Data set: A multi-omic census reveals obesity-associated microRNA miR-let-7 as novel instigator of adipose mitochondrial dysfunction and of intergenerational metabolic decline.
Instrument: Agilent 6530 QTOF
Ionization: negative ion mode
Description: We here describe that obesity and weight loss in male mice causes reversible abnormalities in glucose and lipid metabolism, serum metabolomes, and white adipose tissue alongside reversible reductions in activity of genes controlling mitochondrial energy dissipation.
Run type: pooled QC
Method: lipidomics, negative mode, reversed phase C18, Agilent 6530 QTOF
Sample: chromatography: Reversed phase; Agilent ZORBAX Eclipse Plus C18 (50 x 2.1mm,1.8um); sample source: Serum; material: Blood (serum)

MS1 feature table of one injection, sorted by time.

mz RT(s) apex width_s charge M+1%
335.034 592 1.3e3 11 - -
225.018 592 9.6e2 3 - -
219.008 592 9.3e2 4 - -
341.110 593 1.2e3 13 - -
446.200 593 1.1e3 5 - -
276.992 593 1.8e3 80 - -
552.031 593 1.2e3 2 - -
101.003 593 1.2e3 2 - -
253.215 594 1.3e3 3 1 29
358.997 594 1.2e3 8 - -
291.199 594 1.1e3 19 - -
301.008 594 9.8e2 26 - -
160.976 595 1.2e3 4 - -
59.099 595 1.2e3 4 - -
526.988 595 1.3e3 50 - -
119.156 595 1.1e3 2 - -
309.173 595 1.2e3 8 - -
305.216 596 1.8e3 17 1 25
531.002 596 1.3e3 31 - -
523.005 597 1.0e3 7 - -
409.310 597 9.3e2 19 - -
499.034 597 9.7e2 4 - -
511.352 597 9.1e2 9 - -
447.027 597 1.1e3 1 - -
701.016 598 1.2e3 2 - -
417.037 598 9.5e2 12 - -
454.116 598 9.2e2 5 - -
305.164 598 1.2e3 3 - -
956.980 598 1.1e3 26 - -
649.006 598 9.6e2 3 - -
256.236 598 1.1e3 19 - -
223.141 599 1.7e3 8 - -
335.033 599 1.2e3 8 - -
225.022 599 9.7e2 2 - -
253.030 599 9.6e2 4 - -
485.010 599 1.2e3 6 - -
309.175 599 1.1e3 7 1 29
446.205 599 1.1e3 5 - -
219.006 599 1.0e3 13 - -
522.999 599 9.7e2 3 - -
365.030 600 1.1e3 10 - -
421.159 600 9.7e2 6 - -
217.121 600 1.4e3 3 - -
785.007 600 1.2e3 25 1 34
957.970 600 1.4e3 41 - -
269.092 600 1.1e3 2 - -
1034.343 600 1.1e3 3 - -
288.013 600 9.4e2 2 - -
293.178 601 1.8e3 20 - -
101.000 601 1.3e3 8 - -
283.034 601 1.5e3 3 - -
567.010 601 1.2e3 28 - -
365.029 601 1.2e3 9 - -
341.111 601 1.1e3 3 - -
417.036 601 9.9e2 6 - -
649.012 602 9.7e2 22 - -
438.965 602 9.0e2 3 - -
253.031 602 1.0e3 3 - -
119.155 603 1.1e3 4 - -
225.017 603 9.5e2 3 - -
441.000 603 1.1e3 14 - -
511.348 603 9.4e2 14 - -
305.164 603 1.4e3 2 - -
751.008 603 1.2e3 70 - -
113.989 603 1.1e3 12 - -
423.130 604 9.2e2 5 - -
634.038 604 9.9e2 25 - -
366.995 604 9.4e2 2 - -
203.029 604 9.0e2 14 - -
421.154 604 9.4e2 2 - -
223.141 605 1.6e3 2 - -
221.000 605 9.9e2 2 - -
446.202 605 1.2e3 12 - -
291.199 606 1.2e3 30 - -
155.001 606 1.5e3 10 - -
265.147 606 1.3e3 2 - -
101.003 606 1.2e3 3 - -
59.098 606 1.2e3 3 - -
983.006 606 9.6e2 37 - -
288.011 606 1.1e3 3 - -
523.004 606 1.0e3 9 - -
387.185 606 9.5e2 2 - -
365.034 606 9.4e2 2 - -
403.003 607 1.5e3 25 - -
174.002 607 1.0e3 25 - -
422.130 607 1.8e3 5 - -
649.005 607 9.1e2 2 - -
309.173 608 1.1e3 5 - -
223.181 608 9.6e2 3 - -
283.032 608 1.8e3 7 - -
223.140 608 1.7e3 4 - -
265.147 608 1.3e3 1 - -
628.022 608 1.2e3 49 - -
417.036 608 1.1e3 8 - -
805.987 609 1.5e3 16 - -
253.031 609 1.1e3 5 - -
335.033 609 1.3e3 17 - -
956.979 609 9.9e2 8 - -
309.179 609 9.3e2 4 - -
456.996 610 1.8e3 89 - -
119.156 610 1.1e3 1 - -
438.970 610 9.9e2 13 - -
297.083 610 9.5e2 12 - -
269.088 610 1.3e3 8 - -
217.122 610 1.3e3 7 - -
447.029 610 1.2e3 4 - -
446.203 610 1.1e3 18 - -
376.101 610 1.0e3 8 - -
499.033 610 9.3e2 10 - -
520.968 611 1.0e3 11 - -
240.980 611 9.7e2 3 - -
690.993 611 9.4e2 28 - -
248.960 611 1.6e3 8 - -
197.963 611 9.2e2 7 - -
155.000 612 1.1e3 2 - -
197.049 612 1.5e3 21 - -
276.992 612 1.7e3 14 - -
160.978 612 1.5e3 3 - -
253.031 613 1.0e3 4 - -
389.028 613 9.4e2 10 - -
358.997 613 1.5e3 52 - -
113.072 613 1.4e3 9 - -
305.163 613 1.4e3 3 - -
101.004 613 1.1e3 2 - -
403.006 614 1.3e3 2 - -
59.098 614 1.2e3 5 - -
277.184 614 1.1e3 13 - -
449.004 614 1.1e3 4 - -
101.000 614 1.2e3 1 - -
365.030 614 1.1e3 10 - -
421.154 614 9.5e2 11 - -
253.217 615 1.3e3 7 - -
634.038 615 1.2e3 8 - -
179.056 615 1.1e3 11 - -
982.997 615 9.6e2 2 - -
288.017 615 9.2e2 2 - -
731.012 615 9.0e2 6 - -
223.140 615 1.7e3 6 - -
321.001 615 1.7e3 34 - -
422.130 615 1.7e3 27 - -
417.034 615 9.8e2 2 - -
119.155 616 1.1e3 4 - -
219.005 616 1.1e3 4 - -
305.215 616 1.8e3 24 - -
552.032 616 1.3e3 3 - -
220.995 616 9.2e2 2 - -
1176.779 616 9.2e2 19 - -
777.008 617 9.6e2 46 - -
59.077 617 2.2e3 6 - -
538.999 617 2.0e3 148 - -
383.176 617 9.2e2 4 - -
403.001 617 1.5e3 4 - -
305.163 617 1.3e3 5 - -
531.003 617 9.3e2 3 - -
269.090 618 1.3e3 4 - -
522.997 618 9.3e2 2 - -
341.107 618 1.2e3 4 - -
403.004 618 1.4e3 8 - -
464.015 618 1.6e3 50 - -
217.122 618 1.2e3 3 - -
687.005 618 9.1e2 8 - -
113.070 619 1.4e3 1 - -
695.006 619 1.1e3 33 1 36
523.004 619 1.0e3 18 - -
309.172 619 9.3e2 4 - -
223.140 620 1.8e3 8 - -
527.445 620 1.0e3 32 - -
155.003 621 1.6e3 13 - -
118.970 621 1.5e3 34 - -
203.029 621 9.1e2 4 - -
276.991 621 1.6e3 12 - -
285.183 621 1.2e3 2 - -
611.309 621 1.0e3 9 - -
253.033 621 1.1e3 3 - -
297.084 621 9.3e2 4 - -
983.005 622 1.1e3 24 - -
223.180 622 9.6e2 5 - -
113.071 622 1.5e3 6 - -
217.120 622 1.3e3 2 - -
335.035 622 1.2e3 6 - -
482.150 622 1.1e3 7 - -
253.217 623 1.4e3 19 - -
531.004 623 1.1e3 4 - -
305.214 623 1.8e3 8 - -
441.000 624 1.1e3 11 - -
219.003 624 9.0e2 2 - -
447.028 624 1.1e3 4 - -
1647.992 624 9.8e2 2 - -
253.029 624 1.1e3 3 - -
710.024 624 1.0e3 45 - -
504.999 625 1.3e3 39 - -
285.181 625 1.7e3 15 - -
649.011 625 1.1e3 34 - -
341.110 625 1.1e3 37 - -
101.003 626 1.2e3 4 - -
256.235 626 9.9e2 15 - -
179.058 626 9.5e2 1 - -
287.993 626 1.0e3 3 - -
389.028 626 9.7e2 10 - -
59.098 627 1.2e3 5 - -
356.965 627 9.2e2 12 - -
417.037 627 1.3e3 10 - -
777.012 627 9.6e2 7 - -
957.970 627 1.3e3 22 - -
113.989 627 1.1e3 20 - -
1176.780 628 9.1e2 42 - -
217.122 628 1.4e3 8 - -
101.001 628 1.3e3 5 - -
446.201 628 1.0e3 3 - -
220.998 628 9.2e2 6 - -
642.991 628 1.1e3 3 - -
269.243 628 9.4e2 1 - -
531.001 629 1.2e3 11 - -
288.014 629 1.0e3 1 - -
155.002 629 1.5e3 6 - -
473.398 629 1.0e3 13 - -
297.081 629 9.4e2 6 - -
867.008 630 9.4e2 6 - -
485.007 630 1.3e3 37 - -
119.153 630 1.0e3 3 - -
1034.336 630 1.0e3 1 - -
283.032 630 1.8e3 36 1 29
279.231 631 1.5e3 1 - -
277.185 631 1.2e3 7 - -
441.001 631 1.2e3 5 - -
695.005 631 1.1e3 34 - -
225.017 631 9.9e2 4 - -
716.036 631 9.4e2 2 1 51
155.001 631 1.4e3 5 - -
59.098 631 1.3e3 3 - -
409.310 631 1.0e3 17 - -
520.970 632 1.1e3 19 - -
285.183 632 1.4e3 5 - -
447.027 633 1.2e3 2 - -
309.175 633 1.1e3 17 - -
277.183 633 1.0e3 1 - -
113.072 633 1.4e3 6 - -
248.961 633 2.1e3 40 - -
1647.983 633 1.0e3 8 - -
374.993 634 1.5e3 21 - -
449.003 634 1.1e3 1 - -
440.998 634 1.1e3 15 - -
309.172 634 1.1e3 6 - -
307.027 634 1.0e3 19 - -
305.217 635 1.9e3 5 - -
305.163 635 1.4e3 9 - -
197.050 635 1.4e3 20 - -
358.995 635 1.3e3 3 - -
287.993 635 1.2e3 2 - -
253.031 635 1.1e3 14 - -
523.007 635 9.0e2 6 - -
449.003 635 1.0e3 3 - -
785.007 635 1.4e3 38 - -
101.002 636 1.3e3 5 - -
376.099 636 1.0e3 5 - -
159.076 636 1.1e3 2 - -
203.029 636 9.6e2 6 - -
121.031 637 1.3e3 43 - -
605.003 637 1.1e3 12 - -
225.023 637 9.8e2 1 - -
279.233 637 1.4e3 31 - -
531.003 637 1.1e3 3 - -
417.037 637 1.2e3 10 - -
179.059 637 1.0e3 14 - -
879.046 637 9.4e2 4 1 45
776.613 637 1.2e3 17 - -
364.976 638 1.2e3 9 - -
100.998 638 9.5e2 2 - -
403.004 639 1.9e3 21 - -
400.146 639 1.4e3 49 - -
499.038 639 9.3e2 7 - -
365.030 639 1.3e3 10 - -
341.112 639 1.0e3 4 - -
269.085 639 1.5e3 3 - -
449.001 639 1.2e3 3 - -
805.987 639 1.0e3 10 - -
920.867 639 9.9e2 8 - -
155.002 640 1.7e3 5 - -
277.184 640 1.0e3 10 - -
225.022 640 9.6e2 3 - -
775.612 640 1.9e3 13 - -
293.178 640 1.9e3 21 - -
174.002 640 9.8e2 2 - -
100.999 640 1.1e3 2 - -
376.103 640 1.1e3 6 - -
511.349 640 1.1e3 38 - -
777.005 640 9.1e2 14 - -
593.019 641 9.6e2 54 - -
531.003 641 9.5e2 8 - -
276.991 641 1.6e3 2 - -
341.107 641 9.5e2 2 - -
223.141 642 1.9e3 5 - -
649.013 642 1.1e3 5 - -
389.030 642 1.0e3 3 - -
356.965 642 9.2e2 32 - -
449.007 642 9.0e2 2 - -
602.974 642 1.0e3 41 - -
197.051 643 1.1e3 3 - -
219.004 643 9.1e2 3 - -
113.073 643 1.3e3 5 - -
155.029 643 9.5e2 1 - -
305.215 644 1.8e3 12 - -
353.203 644 9.2e2 8 - -
198.975 644 1.1e3 19 - -
867.007 644 1.2e3 27 - -
447.031 645 1.3e3 6 - -
100.998 645 1.0e3 3 - -
285.181 645 1.6e3 14 - -
421.153 645 1.1e3 3 - -
365.025 645 1.0e3 2 - -
321.001 646 1.6e3 16 - -
277.182 646 1.2e3 5 - -
611.310 646 1.2e3 26 - -
297.084 646 1.0e3 10 - -
983.006 646 9.3e2 3 - -
446.203 646 1.3e3 21 - -
505.000 646 1.2e3 21 - -
269.091 646 1.2e3 3 - -
879.040 646 9.7e2 10 - -
221.000 647 1.1e3 10 - -
365.029 647 1.1e3 2 - -
449.006 647 1.0e3 6 - -
389.288 647 9.2e2 5 - -
605.005 647 1.0e3 1 - -
649.013 647 9.5e2 6 - -
602.976 647 9.3e2 9 - -
59.077 648 2.2e3 4 - -
113.072 648 1.4e3 9 - -
59.100 648 1.2e3 3 - -
466.309 648 9.9e2 16 - -
276.992 649 1.6e3 20 - -
422.135 649 1.4e3 2 - -
690.995 650 1.3e3 44 - -
447.031 650 1.1e3 3 - -
288.019 650 1.1e3 2 - -
203.030 650 1.0e3 6 - -
283.031 651 1.8e3 8 - -
675.022 651 1.0e3 22 - -
353.202 651 9.4e2 1 - -
382.013 651 1.7e3 198 1 38
567.014 651 1.2e3 4 - -
448.999 651 1.0e3 5 - -
335.035 651 1.5e3 3 - -
307.024 651 9.3e2 2 - -
311.168 651 9.1e2 10 - -
101.001 652 1.5e3 9 - -
531.004 652 1.1e3 4 - -
155.029 652 9.5e2 2 - -
217.123 653 1.3e3 5 - -
305.216 653 1.9e3 6 - -
421.155 653 1.1e3 10 - -
160.974 653 1.1e3 2 - -
716.041 653 1.2e3 38 - -
300.010 653 1.9e3 98 1 33
523.001 653 9.9e2 6 - -
223.183 653 9.4e2 1 - -
376.099 654 1.1e3 11 - -
101.018 654 1.0e3 3 - -
374.994 654 1.4e3 13 - -
447.032 654 1.2e3 1 - -
438.968 654 1.1e3 40 - -
441.002 654 9.1e2 3 - -
225.018 655 9.2e2 2 - -
358.999 655 1.4e3 8 - -
59.099 655 1.2e3 2 - -
504.998 655 1.1e3 16 - -
530.998 655 9.7e2 2 - -
269.089 655 1.7e3 23 - -
365.030 656 1.2e3 13 - -
297.082 656 1.1e3 7 - -
219.007 656 9.6e2 7 - -
179.057 656 1.3e3 6 - -
159.076 656 1.3e3 7 - -
482.148 656 9.1e2 5 - -
485.007 656 1.6e3 27 - -
387.193 656 1.1e3 1 - -
160.976 656 1.5e3 57 - -
335.034 656 1.4e3 12 - -
277.184 656 1.3e3 12 - -
221.001 657 9.0e2 9 - -
311.166 657 9.3e2 4 - -
389.289 657 9.2e2 10 - -
383.174 658 1.1e3 7 - -
283.030 658 1.6e3 3 - -
101.000 658 1.5e3 9 - -
113.073 658 1.3e3 6 - -
449.000 658 1.1e3 2 - -
217.122 658 1.3e3 6 - -
364.976 658 9.8e2 3 - -
225.996 658 9.8e2 8 - -
305.165 659 1.5e3 2 - -
807.001 659 9.1e2 3 - -
311.170 659 1.1e3 4 - -
511.018 659 1.0e3 11 - -
440.998 659 9.8e2 2 - -
466.311 660 1.1e3 4 - -
710.024 660 1.1e3 44 - -
621.001 660 2.2e3 167 - -
309.174 660 1.5e3 15 - -
593.018 660 1.0e3 6 - -
